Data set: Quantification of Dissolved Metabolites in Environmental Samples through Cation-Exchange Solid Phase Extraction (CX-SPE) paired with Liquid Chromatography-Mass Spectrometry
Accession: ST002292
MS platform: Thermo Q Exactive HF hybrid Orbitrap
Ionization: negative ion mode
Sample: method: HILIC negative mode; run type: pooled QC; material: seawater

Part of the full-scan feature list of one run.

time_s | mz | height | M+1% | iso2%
161 | 166.998 | 7.7e4 | - | -
161 | 111.008 | 4.0e4 | - | -
162 | 208.935 | 1.3e5 | - | -
162 | 173.957 | 8.7e4 | - | -
162 | 144.045 | 7.1e4 | - | -
162 | 212.016 | 4.6e4 | - | -
162 | 185.154 | 4.2e4 | - | -
162 | 152.986 | 4.2e4 | - | -
163 | 125.071 | 3.9e4 | - | -
164 | 149.027 | 1.2e5 | - | -
164 | 142.040 | 7.2e4 | - | -
164 | 189.089 | 5.0e4 | - | -
164 | 115.050 | 4.2e4 | - | -
164 | 254.104 | 4.2e4 | - | -
165 | 169.014 | 1.1e5 | - | -
165 | 229.998 | 4.1e4 | - | -
166 | 272.019 | 1.7e5 | - | -
166 | 277.060 | 7.2e4 | - | -
166 | 94.996 | 4.0e4 | - | -
166 | 228.932 | 3.8e4 | - | -
167 | 312.012 | 8.0e4 | - | -
167 | 158.035 | 4.1e4 | - | -
167 | 155.947 | 3.8e4 | - | -
167 | 176.094 | 3.8e4 | - | -
169 | 161.083 | 1.4e5 | - | -
169 | 232.925 | 7.4e4 | - | -
169 | 210.932 | 5.4e4 | - | -
169 | 241.218 | 4.8e4 | - | -
170 | 134.046 | 1.7e5 | - | -
170 | 226.010 | 5.2e4 | - | -
172 | 167.053 | 1.4e5 | - | -
172 | 219.874 | 6.5e4 | - | -
172 | 61.027 | 6.2e4 | - | -
172 | 217.877 | 5.4e4 | - | -
172 | 207.050 | 4.7e4 | - | -
172 | 100.960 | 4.5e4 | - | -
172 | 147.019 | 4.4e4 | - | -
173 | 134.864 | 2.9e5 | - | -
173 | 136.862 | 1.4e5 | - | -
173 | 241.997 | 4.9e4 | - | -
173 | 308.902 | 3.8e4 | - | -
173 | 228.205 | 3.6e4 | - | -
174 | 214.833 | 3.5e5 | - | -
174 | 203.869 | 3.1e5 | - | -
174 | 212.835 | 2.9e5 | - | -
174 | 205.867 | 2.7e5 | - | -
174 | 167.836 | 2.7e5 | - | -
174 | 216.831 | 9.6e4 | - | -
174 | 124.991 | 8.6e4 | - | -
174 | 207.865 | 8.2e4 | - | -
174 | 426.839 | 7.0e4 | - | -
174 | 428.838 | 6.4e4 | - | -
174 | 173.829 | 5.2e4 | - | -
175 | 61.996 | 3.5e5 | - | -
175 | 169.834 | 3.1e5 | - | -
175 | 125.899 | 3.0e5 | - | -
175 | 171.831 | 1.5e5 | - | -
175 | 130.930 | 1.3e5 | - | -
175 | 221.801 | 1.2e5 | - | -
175 | 173.927 | 7.2e4 | - | -
175 | 560.877 | 5.8e4 | - | -
175 | 221.155 | 4.6e4 | - | -
176 | 346.873 | 1.5e5 | - | -
176 | 348.870 | 9.5e4 | - | -
176 | 105.935 | 7.3e4 | - | -
176 | 115.050 | 4.2e4 | - | -
176 | 154.942 | 4.2e4 | - | -
177 | 61.017 | 2.2e5 | - | -
177 | 167.053 | 1.5e5 | - | -
177 | 127.896 | 9.3e4 | - | -
178 | 96.056 | 3.6e5 | - | -
178 | 107.024 | 3.3e5 | - | -
178 | 65.997 | 3.3e5 | - | -
178 | 138.067 | 3.1e5 | - | -
178 | 108.056 | 3.1e5 | - | -
178 | 175.062 | 2.9e5 | - | -
178 | 161.083 | 2.8e5 | - | -
178 | 189.078 | 2.7e5 | - | -
178 | 134.072 | 2.6e5 | - | -
178 | 198.079 | 2.6e5 | - | -
178 | 173.083 | 2.5e5 | - | -
178 | 89.014 | 2.5e5 | - | -
178 | 108.019 | 2.2e5 | - | -
178 | 121.040 | 2.2e5 | - | -
178 | 223.798 | 2.1e5 | - | -
178 | 67.029 | 2.1e5 | - | -
178 | 119.061 | 2.0e5 | - | -
178 | 200.094 | 1.8e5 | - | -
178 | 161.046 | 1.7e5 | - | -
178 | 69.008 | 1.6e5 | - | -
178 | 165.078 | 1.5e5 | - | -
178 | 119.024 | 1.4e5 | - | -
178 | 158.047 | 1.4e5 | - | -
178 | 79.029 | 1.4e5 | - | -
178 | 104.024 | 1.3e5 | - | -
178 | 84.019 | 1.3e5 | - | -
178 | 133.059 | 1.2e5 | - | -
178 | 146.035 | 1.2e5 | - | -
178 | 135.031 | 1.2e5 | - | -
178 | 191.093 | 1.1e5 | - | -
